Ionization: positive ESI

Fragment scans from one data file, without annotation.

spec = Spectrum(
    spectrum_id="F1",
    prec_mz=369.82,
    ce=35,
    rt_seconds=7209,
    mz=[172.93, 249.08, 281.25, 282.20, 295.21, 309.34, 310.29, 311.28, 323.28, 325.10, 327.05, 328.13, 345.26, 345.92, 351.22, 352.09, 357.85, 369.88],
    rel_int=[14, 44, 27, 12, 23, 36, 17, 15, 12, 12, 80, 75, 17, 59, 100, 31, 12, 29]
)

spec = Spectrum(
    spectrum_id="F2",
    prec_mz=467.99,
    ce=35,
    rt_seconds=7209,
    mz=[298.35, 311.14, 363.88, 395.03, 400.51, 407.33, 411.24, 412.23, 423.17, 424.37, 426.99, 442.91, 444.02, 444.92, 450.02, 452.28, 458.60, 467.75],
    rel_int=[2, 3, 4, 2, 3, 3, 83, 11, 3, 3, 3, 2, 4, 2, 100, 2, 4, 6]
)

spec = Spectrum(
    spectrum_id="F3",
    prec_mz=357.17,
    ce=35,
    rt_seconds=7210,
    mz=[268.28, 268.99, 283.20, 284.87, 286.02, 286.90, 296.96, 301.14, 314.38, 316.25, 328.92, 329.96, 333.83, 338.76, 339.49, 341.61, 348.56, 354.41],
    rel_int=[10, 34, 9, 37, 18, 100, 23, 72, 12, 14, 11, 10, 25, 25, 29, 10, 12, 11]
)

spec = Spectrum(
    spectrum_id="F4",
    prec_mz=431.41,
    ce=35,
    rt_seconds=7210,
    mz=[208.87, 210.68, 311.28, 314.95, 319.04, 320.87, 341.18, 343.22, 358.16, 358.82, 359.98, 360.82, 371.28, 375.21, 390.12, 407.81, 413.19, 413.96],
    rel_int=[22, 9, 9, 7, 36, 100, 8, 20, 12, 9, 16, 48, 8, 8, 6, 9, 71, 37]
)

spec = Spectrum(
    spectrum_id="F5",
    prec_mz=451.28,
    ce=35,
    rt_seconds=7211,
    mz=[331.17, 339.09, 377.19, 387.26, 395.18, 433.19],
    rel_int=[21, 8, 14, 76, 100, 66]
)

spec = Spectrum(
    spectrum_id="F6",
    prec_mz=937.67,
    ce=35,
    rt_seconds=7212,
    mz=[919.15, 919.77, 921.71, 922.44, 924.78, 927.52],
    rel_int=[6, 100, 8, 3, 3, 2]
)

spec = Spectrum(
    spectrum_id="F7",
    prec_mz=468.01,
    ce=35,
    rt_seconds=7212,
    mz=[260.34, 355.20, 358.40, 377.90, 395.73, 399.25, 411.21, 412.23, 423.18, 424.10, 426.14, 427.32, 443.97, 444.92, 449.96, 453.17, 458.28, 458.88],
    rel_int=[3, 4, 3, 3, 3, 3, 89, 7, 4, 4, 4, 4, 5, 5, 100, 2, 5, 5]
)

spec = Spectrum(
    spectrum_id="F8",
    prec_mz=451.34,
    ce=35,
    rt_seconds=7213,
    mz=[331.17, 339.14, 377.09, 387.23, 395.19, 433.23],
    rel_int=[21, 8, 13, 79, 100, 69]
)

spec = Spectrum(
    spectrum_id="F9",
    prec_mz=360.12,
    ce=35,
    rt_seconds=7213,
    mz=[229.76, 234.03, 244.22, 266.18, 283.49, 284.16, 289.35, 295.96, 299.76, 316.26, 318.98, 332.05, 336.93, 342.10, 347.59, 348.95, 350.68, 360.04],
    rel_int=[17, 45, 17, 36, 24, 80, 20, 26, 33, 100, 28, 35, 32, 46, 16, 32, 23, 35]
)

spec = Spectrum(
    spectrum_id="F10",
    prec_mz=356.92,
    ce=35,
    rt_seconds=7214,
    mz=[266.98, 268.01, 269.00, 282.12, 285.05, 285.99, 286.98, 293.24, 296.23, 299.81, 301.07, 315.06, 332.93, 338.19, 339.29, 341.26, 347.64, 356.90],
    rel_int=[17, 29, 18, 14, 38, 100, 66, 13, 30, 14, 17, 14, 21, 60, 21, 16, 13, 14]
)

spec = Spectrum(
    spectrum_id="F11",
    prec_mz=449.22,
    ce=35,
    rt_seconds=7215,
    mz=[337.12, 393.19, 430.94],
    rel_int=[15, 100, 2]
)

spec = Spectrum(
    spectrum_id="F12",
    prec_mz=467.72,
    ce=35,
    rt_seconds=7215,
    mz=[354.96, 411.20, 426.08, 443.82, 450.08],
    rel_int=[2, 45, 3, 3, 100]
)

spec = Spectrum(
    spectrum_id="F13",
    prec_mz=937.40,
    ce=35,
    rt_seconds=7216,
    mz=[489.25, 508.82, 616.02, 638.47, 692.56, 762.27, 783.87, 788.75, 827.53, 853.85, 871.68, 877.53, 919.56, 920.47, 921.89, 923.23, 924.14, 929.15],
    rel_int=[4, 7, 5, 11, 4, 5, 5, 4, 8, 8, 4, 10, 100, 23, 20, 8, 6, 4]
)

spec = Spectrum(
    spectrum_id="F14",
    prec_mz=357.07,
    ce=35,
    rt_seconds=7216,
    mz=[242.89, 269.10, 270.87, 283.02, 284.95, 286.17, 286.93, 297.03, 301.13, 313.12, 315.94, 328.12, 333.78, 338.33, 339.28, 341.10, 347.16, 356.84],
    rel_int=[13, 37, 12, 13, 35, 54, 100, 27, 51, 22, 17, 14, 17, 41, 54, 14, 16, 57]
)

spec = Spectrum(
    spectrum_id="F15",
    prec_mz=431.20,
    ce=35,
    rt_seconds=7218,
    mz=[301.21, 310.21, 311.13, 318.88, 320.88, 341.04, 342.24, 343.00, 356.80, 357.90, 359.01, 360.52, 370.90, 389.85, 407.69, 413.19, 414.20, 430.89],
    rel_int=[7, 10, 17, 40, 100, 16, 10, 29, 7, 8, 22, 65, 7, 12, 15, 71, 26, 11]
)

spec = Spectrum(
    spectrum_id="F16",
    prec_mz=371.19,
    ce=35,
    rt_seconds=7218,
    mz=[198.89, 259.01, 261.22, 288.82, 296.40, 298.66, 301.82, 311.09, 315.19, 328.08, 328.98, 329.91, 330.95, 347.81, 352.97, 355.16, 359.17, 361.97],
    rel_int=[9, 10, 13, 10, 8, 13, 10, 15, 100, 8, 12, 30, 8, 44, 64, 72, 9, 10]
)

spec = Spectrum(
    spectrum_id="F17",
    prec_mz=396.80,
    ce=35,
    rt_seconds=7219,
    mz=[118.80, 277.91, 306.08, 320.93, 321.95, 323.76, 336.53, 338.05, 339.46, 340.12, 352.10, 354.08, 355.38, 370.83, 373.04, 378.35, 379.35, 396.87],
    rel_int=[24, 55, 15, 22, 100, 17, 22, 30, 53, 89, 16, 36, 60, 16, 26, 60, 33, 25]
)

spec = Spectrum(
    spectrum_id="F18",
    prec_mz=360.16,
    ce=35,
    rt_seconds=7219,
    mz=[233.98, 240.17, 243.94, 266.08, 272.11, 284.10, 284.79, 296.12, 300.00, 302.11, 316.12, 319.04, 331.96, 336.94, 340.09, 342.06, 345.33, 360.13],
    rel_int=[52, 17, 38, 29, 22, 100, 19, 20, 21, 25, 79, 21, 44, 32, 41, 51, 21, 72]
)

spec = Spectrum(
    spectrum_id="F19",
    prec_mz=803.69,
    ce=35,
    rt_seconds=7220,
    mz=[454.31, 501.41, 575.24, 629.89, 644.66, 659.09, 682.85, 715.14, 719.51, 723.22, 739.68, 785.65, 786.37, 787.07, 788.79, 792.50, 794.46, 803.46],
    rel_int=[36, 29, 22, 32, 26, 38, 31, 59, 80, 35, 59, 27, 42, 33, 100, 54, 23, 22]
)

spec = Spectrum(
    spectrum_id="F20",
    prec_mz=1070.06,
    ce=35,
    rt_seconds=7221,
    mz=[671.57, 739.05, 785.44, 866.08, 877.46, 917.92, 979.58, 989.31, 993.32, 1001.05, 1001.70, 1007.73, 1008.88, 1010.28, 1046.98, 1055.06, 1056.41, 1057.79],
    rel_int=[41, 100, 89, 45, 49, 37, 38, 74, 51, 63, 35, 98, 95, 38, 37, 45, 58, 47]
)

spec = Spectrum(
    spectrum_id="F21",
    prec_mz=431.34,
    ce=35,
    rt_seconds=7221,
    mz=[208.84, 210.98, 311.19, 318.89, 320.85, 321.98, 341.12, 343.05, 348.88, 355.46, 358.35, 359.85, 360.74, 366.94, 370.94, 407.86, 413.23, 414.18],
    rel_int=[22, 7, 13, 51, 100, 10, 20, 13, 7, 6, 16, 15, 37, 7, 10, 14, 59, 18]
)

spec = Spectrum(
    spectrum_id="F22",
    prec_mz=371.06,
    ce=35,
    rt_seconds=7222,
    mz=[226.81, 261.51, 285.16, 296.87, 300.90, 310.29, 311.19, 312.97, 315.05, 327.06, 328.02, 329.27, 329.95, 347.73, 352.27, 353.19, 355.11, 365.17],
    rel_int=[12, 9, 9, 12, 10, 34, 14, 12, 100, 13, 15, 16, 13, 37, 62, 68, 31, 12]
)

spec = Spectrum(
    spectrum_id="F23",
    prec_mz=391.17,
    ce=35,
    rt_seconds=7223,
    mz=[148.88, 272.99, 316.87, 319.03, 334.98, 347.09, 348.94, 363.19, 364.17, 365.96, 367.82, 373.06, 374.34, 375.90, 378.93, 380.31, 382.59, 387.14],
    rel_int=[18, 15, 30, 21, 34, 36, 21, 15, 27, 23, 42, 100, 23, 11, 21, 26, 18, 12]
)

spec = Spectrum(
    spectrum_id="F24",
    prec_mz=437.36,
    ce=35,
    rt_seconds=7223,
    mz=[259.10, 303.17, 309.28, 324.97, 347.10, 377.20, 396.08, 413.69, 419.20, 420.35, 427.88, 437.48],
    rel_int=[3, 100, 2, 4, 3, 4, 2, 5, 6, 2, 2, 3]
)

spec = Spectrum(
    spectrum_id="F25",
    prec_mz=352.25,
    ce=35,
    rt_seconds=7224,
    mz=[211.98, 235.87, 277.92, 282.21, 292.00, 295.15, 296.14, 307.23, 308.08, 309.08, 311.06, 325.84, 328.77, 329.82, 334.03, 336.97, 342.95, 352.04],
    rel_int=[9, 7, 13, 100, 6, 10, 15, 13, 15, 8, 19, 7, 12, 13, 41, 7, 19, 18]
)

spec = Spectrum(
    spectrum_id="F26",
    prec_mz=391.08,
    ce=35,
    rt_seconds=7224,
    mz=[246.56, 263.17, 302.23, 333.49, 334.42, 335.20, 346.97, 348.01, 349.45, 350.12, 362.50, 372.47, 373.33, 374.23, 375.55, 381.11, 382.10, 390.77],
    rel_int=[16, 18, 17, 20, 23, 68, 52, 19, 16, 29, 19, 54, 70, 27, 19, 22, 23, 100]
)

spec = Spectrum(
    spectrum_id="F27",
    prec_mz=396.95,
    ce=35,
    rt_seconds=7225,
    mz=[118.89, 277.26, 278.06, 310.12, 321.25, 321.93, 332.42, 336.26, 338.19, 339.22, 340.02, 352.74, 354.04, 355.09, 373.13, 378.21, 379.23, 387.12],
    rel_int=[30, 16, 54, 14, 26, 89, 13, 24, 16, 27, 100, 27, 38, 50, 19, 44, 56, 17]
)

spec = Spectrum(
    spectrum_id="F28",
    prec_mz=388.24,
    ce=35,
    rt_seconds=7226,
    mz=[247.65, 261.84, 277.70, 284.46, 303.97, 312.29, 313.98, 315.96, 332.21, 344.05, 346.05, 346.90, 361.26, 364.62, 370.16, 371.21, 379.03, 388.41],
    rel_int=[17, 17, 17, 22, 19, 20, 29, 21, 58, 45, 22, 34, 16, 63, 100, 25, 17, 16]
)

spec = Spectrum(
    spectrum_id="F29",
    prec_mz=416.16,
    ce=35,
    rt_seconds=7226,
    mz=[118.90, 119.90, 126.88, 132.97, 150.92, 247.05, 250.97, 258.98, 276.98, 279.17, 294.99, 296.10, 345.47, 371.26, 392.86, 397.18, 398.20, 406.68],
    rel_int=[100, 20, 10, 19, 4, 6, 3, 5, 17, 7, 32, 10, 4, 11, 4, 3, 7, 4]
)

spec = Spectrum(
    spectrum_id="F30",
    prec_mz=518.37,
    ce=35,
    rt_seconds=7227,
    mz=[322.11, 382.89, 442.31, 446.07, 447.14, 454.25, 455.69, 459.76, 475.37, 476.99, 494.27, 500.00, 500.62, 501.34, 503.16, 506.36, 507.31, 509.33],
    rel_int=[29, 41, 27, 50, 78, 35, 43, 21, 74, 17, 22, 65, 23, 42, 100, 62, 21, 19]
)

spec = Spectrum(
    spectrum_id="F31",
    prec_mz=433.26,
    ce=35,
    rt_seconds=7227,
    mz=[208.78, 211.02, 319.05, 320.40, 321.03, 322.35, 323.01, 347.19, 359.00, 360.85, 362.89, 365.75, 377.23, 389.35, 391.54, 415.17, 416.88, 425.16],
    rel_int=[6, 11, 12, 10, 100, 5, 57, 7, 11, 6, 7, 6, 36, 11, 6, 8, 7, 5]
)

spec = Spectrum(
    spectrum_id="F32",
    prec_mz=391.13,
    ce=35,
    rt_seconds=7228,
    mz=[260.95, 273.07, 315.10, 316.83, 319.08, 327.08, 335.37, 345.91, 347.03, 348.06, 349.61, 365.65, 367.75, 372.25, 372.98, 379.05, 390.81, 391.41],
    rel_int=[19, 16, 17, 29, 31, 40, 50, 23, 63, 31, 23, 29, 100, 46, 96, 22, 85, 17]
)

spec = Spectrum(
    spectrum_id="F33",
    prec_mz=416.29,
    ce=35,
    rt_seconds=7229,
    mz=[118.90, 119.88, 126.78, 132.96, 133.91, 247.22, 248.05, 276.87, 278.07, 295.17, 296.12, 345.71, 359.97, 371.14, 375.19, 392.76, 398.14, 416.13],
    rel_int=[100, 49, 13, 16, 9, 8, 8, 10, 9, 35, 28, 8, 6, 31, 7, 9, 25, 6]
)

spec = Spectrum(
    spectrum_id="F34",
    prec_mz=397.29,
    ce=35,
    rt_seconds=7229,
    mz=[118.86, 263.08, 305.24, 310.32, 320.89, 322.91, 336.97, 341.11, 353.05, 353.88, 354.98, 356.02, 373.89, 379.18, 380.05, 388.07, 391.06, 397.12],
    rel_int=[88, 19, 22, 40, 68, 35, 38, 34, 40, 31, 36, 71, 100, 83, 22, 66, 19, 60]
)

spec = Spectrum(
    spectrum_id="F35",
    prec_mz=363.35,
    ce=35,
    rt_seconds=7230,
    mz=[231.19, 275.17, 286.06, 288.96, 291.91, 301.16, 307.04, 318.88, 319.88, 321.08, 322.06, 339.85, 345.09, 351.25, 355.24, 356.30, 357.46, 361.10],
    rel_int=[15, 15, 24, 15, 17, 18, 20, 57, 24, 16, 40, 90, 100, 19, 17, 19, 29, 17]
)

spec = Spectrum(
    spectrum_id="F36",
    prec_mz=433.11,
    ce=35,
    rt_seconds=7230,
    mz=[208.95, 210.81, 318.97, 321.01, 323.00, 343.34, 351.18, 357.93, 360.96, 361.91, 362.75, 363.80, 377.09, 389.18, 409.40, 414.78, 415.43, 431.26],
    rel_int=[5, 12, 14, 100, 48, 7, 8, 6, 5, 5, 10, 6, 36, 11, 5, 9, 22, 6]
)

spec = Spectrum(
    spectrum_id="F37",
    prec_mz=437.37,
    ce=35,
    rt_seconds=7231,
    mz=[247.59, 259.00, 272.85, 303.20, 304.20, 324.73, 347.09, 375.15, 377.12, 393.45, 395.71, 413.87, 419.05, 425.08, 425.81, 428.16, 437.00],
    rel_int=[2, 2, 2, 100, 3, 3, 2, 3, 3, 2, 5, 4, 6, 3, 2, 3, 4]
)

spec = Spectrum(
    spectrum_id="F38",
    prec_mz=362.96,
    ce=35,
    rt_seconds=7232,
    mz=[226.05, 245.10, 285.89, 288.02, 289.02, 290.94, 306.32, 318.11, 318.99, 320.02, 322.08, 335.03, 336.42, 339.77, 344.35, 345.16, 360.32, 362.94],
    rel_int=[22, 26, 62, 23, 25, 22, 23, 50, 100, 40, 27, 21, 49, 48, 45, 82, 19, 35]
)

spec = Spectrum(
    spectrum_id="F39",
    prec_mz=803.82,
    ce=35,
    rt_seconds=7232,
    mz=[380.45, 504.00, 509.40, 516.38, 561.89, 566.16, 586.77, 614.12, 615.27, 640.42, 686.11, 722.81, 733.96, 740.43, 743.49, 745.54, 785.58, 787.50],
    rel_int=[49, 31, 50, 32, 45, 28, 37, 63, 37, 32, 40, 39, 33, 45, 63, 36, 100, 36]
)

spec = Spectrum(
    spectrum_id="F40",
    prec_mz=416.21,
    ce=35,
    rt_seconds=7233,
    mz=[118.85, 119.93, 126.87, 132.89, 133.91, 151.09, 246.94, 276.89, 277.97, 279.17, 295.06, 295.97, 371.34, 392.51, 397.09, 398.16, 399.26, 415.83],
    rel_int=[100, 32, 10, 14, 4, 5, 5, 14, 6, 5, 34, 15, 18, 4, 5, 11, 6, 5]
)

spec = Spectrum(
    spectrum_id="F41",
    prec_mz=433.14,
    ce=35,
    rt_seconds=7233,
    mz=[208.81, 210.95, 227.15, 284.32, 315.03, 318.98, 320.95, 322.98, 347.06, 349.03, 362.13, 374.34, 377.25, 388.64, 409.79, 414.29, 415.28, 433.21],
    rel_int=[14, 10, 6, 10, 10, 12, 100, 63, 9, 6, 8, 8, 44, 9, 16, 7, 32, 12]
)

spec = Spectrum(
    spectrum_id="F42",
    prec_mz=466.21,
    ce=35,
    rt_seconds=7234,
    mz=[283.30, 378.23, 410.11, 442.71, 447.77, 449.11, 452.30, 456.91],
    rel_int=[2, 2, 3, 2, 3, 100, 3, 4]
)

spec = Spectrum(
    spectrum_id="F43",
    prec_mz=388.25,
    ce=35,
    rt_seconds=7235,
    mz=[244.01, 261.63, 272.12, 297.76, 307.74, 316.17, 318.15, 328.11, 332.13, 344.23, 346.21, 347.39, 364.74, 370.17, 371.01, 378.67, 379.33, 385.10],
    rel_int=[15, 32, 15, 14, 14, 34, 14, 18, 34, 37, 49, 42, 76, 100, 33, 24, 14, 24]
)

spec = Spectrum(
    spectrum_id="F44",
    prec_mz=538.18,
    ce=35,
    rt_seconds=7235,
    mz=[221.20, 256.21, 281.08, 282.16, 283.06, 298.27, 298.90, 299.80, 300.83, 341.97, 416.09, 417.11, 519.81, 521.01, 538.08],
    rel_int=[3, 3, 25, 29, 12, 5, 31, 32, 16, 2, 6, 3, 100, 42, 16]
)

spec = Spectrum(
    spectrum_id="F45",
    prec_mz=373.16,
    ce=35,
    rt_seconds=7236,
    mz=[227.10, 246.05, 260.24, 297.35, 299.03, 301.21, 309.04, 312.91, 314.86, 317.08, 331.40, 345.92, 349.73, 354.22, 355.19, 357.16, 365.63, 372.83],
    rel_int=[36, 38, 27, 27, 35, 36, 40, 48, 35, 49, 41, 39, 84, 47, 90, 60, 39, 100]
)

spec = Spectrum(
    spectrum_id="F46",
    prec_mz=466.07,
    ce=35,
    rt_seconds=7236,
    mz=[380.04, 391.70, 392.89, 407.03, 409.17, 423.03, 424.26, 425.11, 442.37, 445.19, 447.40, 448.12, 449.17, 451.27, 453.60, 456.33, 457.19, 465.94],
    rel_int=[7, 9, 8, 8, 35, 9, 17, 7, 12, 12, 10, 34, 100, 7, 10, 9, 14, 33]
)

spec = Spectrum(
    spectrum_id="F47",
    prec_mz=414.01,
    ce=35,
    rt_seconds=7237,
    mz=[279.07, 301.16, 326.15, 339.17, 340.03, 354.30, 357.78, 369.19, 369.99, 370.95, 373.03, 386.14, 390.33, 391.03, 395.47, 396.28, 397.39, 402.19],
    rel_int=[16, 54, 20, 16, 28, 19, 18, 18, 15, 30, 21, 16, 23, 20, 37, 100, 47, 26]
)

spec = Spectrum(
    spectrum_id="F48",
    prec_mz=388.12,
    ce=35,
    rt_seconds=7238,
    mz=[215.98, 229.17, 261.42, 271.99, 301.85, 315.91, 323.41, 326.59, 328.11, 329.74, 331.05, 332.29, 346.90, 364.58, 369.46, 370.26, 371.32, 387.91],
    rel_int=[26, 24, 43, 32, 22, 25, 24, 39, 26, 45, 89, 51, 43, 46, 28, 100, 29, 87]
)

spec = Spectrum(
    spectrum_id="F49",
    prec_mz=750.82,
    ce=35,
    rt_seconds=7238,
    mz=[240.08, 260.11, 353.13, 354.28, 422.28, 440.35, 467.22, 468.31, 475.45, 485.32, 508.61, 565.59, 622.18, 656.76, 661.50, 665.43, 666.16, 733.09],
    rel_int=[16, 16, 30, 22, 19, 17, 32, 36, 72, 55, 26, 65, 36, 20, 49, 100, 33, 42]
)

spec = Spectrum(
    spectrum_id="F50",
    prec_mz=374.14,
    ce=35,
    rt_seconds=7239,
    mz=[258.05, 259.93, 261.83, 286.85, 300.06, 301.96, 303.15, 317.59, 330.09, 332.95, 346.27, 346.96, 350.74, 355.49, 356.24, 358.01, 363.73, 364.99],
    rel_int=[34, 29, 43, 26, 29, 46, 28, 33, 34, 69, 28, 24, 99, 68, 100, 37, 36, 28]
)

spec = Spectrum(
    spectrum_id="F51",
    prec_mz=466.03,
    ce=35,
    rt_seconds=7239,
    mz=[249.04, 336.39, 385.44, 398.51, 405.16, 406.12, 409.14, 410.30, 422.25, 424.17, 437.91, 443.02, 447.45, 448.21, 449.03, 451.30, 451.97, 456.46],
    rel_int=[15, 19, 19, 17, 18, 24, 68, 25, 13, 17, 14, 17, 36, 67, 100, 17, 13, 15]
)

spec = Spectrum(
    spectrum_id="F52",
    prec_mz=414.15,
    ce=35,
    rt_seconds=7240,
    mz=[301.19, 326.39, 341.89, 350.00, 354.26, 355.22, 358.08, 370.29, 371.05, 373.01, 387.02, 390.70, 393.73, 396.28, 397.15, 402.20, 404.86, 413.93],
    rel_int=[61, 19, 19, 22, 21, 18, 17, 16, 22, 31, 19, 45, 19, 74, 100, 18, 18, 29]
)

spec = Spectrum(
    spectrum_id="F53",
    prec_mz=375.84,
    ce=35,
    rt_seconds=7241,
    mz=[247.04, 291.68, 299.24, 303.15, 319.20, 330.90, 331.84, 333.01, 333.95, 347.92, 349.29, 351.38, 352.09, 357.46, 358.28, 363.60, 369.35, 375.91],
    rel_int=[37, 35, 59, 45, 36, 85, 76, 39, 89, 54, 38, 33, 79, 98, 100, 39, 40, 71]
)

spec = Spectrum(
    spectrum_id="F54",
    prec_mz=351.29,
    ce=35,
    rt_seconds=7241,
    mz=[222.96, 260.53, 273.01, 275.01, 276.41, 290.96, 306.34, 308.02, 310.03, 323.24, 324.85, 327.00, 327.85, 328.76, 333.16, 334.16, 339.84, 351.09],
    rel_int=[18, 11, 45, 52, 15, 20, 18, 17, 76, 19, 20, 22, 88, 14, 100, 13, 19, 40]
)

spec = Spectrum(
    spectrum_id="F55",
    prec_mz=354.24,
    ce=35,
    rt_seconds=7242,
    mz=[263.93, 284.82, 293.97, 299.18, 309.95, 310.79, 312.22, 312.95, 327.15, 328.55, 330.85, 336.02, 337.13, 338.68, 342.11, 344.87, 350.25, 351.15],
    rel_int=[25, 57, 36, 17, 53, 15, 36, 97, 18, 29, 84, 100, 53, 28, 20, 85, 23, 28]
)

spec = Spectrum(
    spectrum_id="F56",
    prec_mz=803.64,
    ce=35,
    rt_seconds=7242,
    mz=[332.57, 365.21, 391.87, 460.43, 474.36, 583.45, 644.99, 657.57, 659.49, 707.57, 710.42, 716.82, 721.67, 785.22, 788.42, 791.55, 792.59, 795.07],
    rel_int=[23, 52, 30, 47, 25, 34, 58, 25, 38, 24, 28, 49, 37, 77, 37, 100, 100, 36]
)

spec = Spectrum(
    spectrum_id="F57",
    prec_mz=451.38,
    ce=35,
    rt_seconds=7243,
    mz=[331.16, 339.04, 377.10, 387.26, 395.21, 433.27],
    rel_int=[14, 5, 9, 71, 100, 61]
)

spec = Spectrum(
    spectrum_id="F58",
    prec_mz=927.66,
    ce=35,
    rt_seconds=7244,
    mz=[575.79, 645.53, 689.56, 714.48, 745.49, 761.16, 834.89, 835.61, 843.56, 846.15, 848.77, 851.29, 853.95, 855.23, 864.01, 908.34, 910.04, 911.16],
    rel_int=[9, 7, 8, 24, 35, 17, 9, 8, 14, 100, 36, 13, 24, 36, 11, 26, 11, 76]
)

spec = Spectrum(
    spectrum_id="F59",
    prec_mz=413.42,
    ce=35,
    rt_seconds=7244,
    mz=[269.22, 279.20, 301.24, 339.87, 349.19, 353.36, 357.77, 368.36, 369.03, 372.06, 372.89, 375.85, 389.71, 390.82, 395.17, 396.14, 404.35, 413.68],
    rel_int=[20, 44, 58, 38, 19, 27, 39, 27, 19, 52, 19, 25, 24, 34, 100, 61, 23, 24]
)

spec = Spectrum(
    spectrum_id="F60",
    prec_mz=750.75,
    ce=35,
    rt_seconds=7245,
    mz=[353.20, 354.13, 371.01, 422.27, 440.43, 450.34, 467.35, 468.30, 475.39, 485.35, 508.48, 565.62, 621.86, 657.01, 661.40, 665.63, 733.13, 738.78],
    rel_int=[20, 17, 19, 12, 22, 12, 32, 30, 46, 49, 19, 39, 16, 12, 46, 100, 33, 17]
)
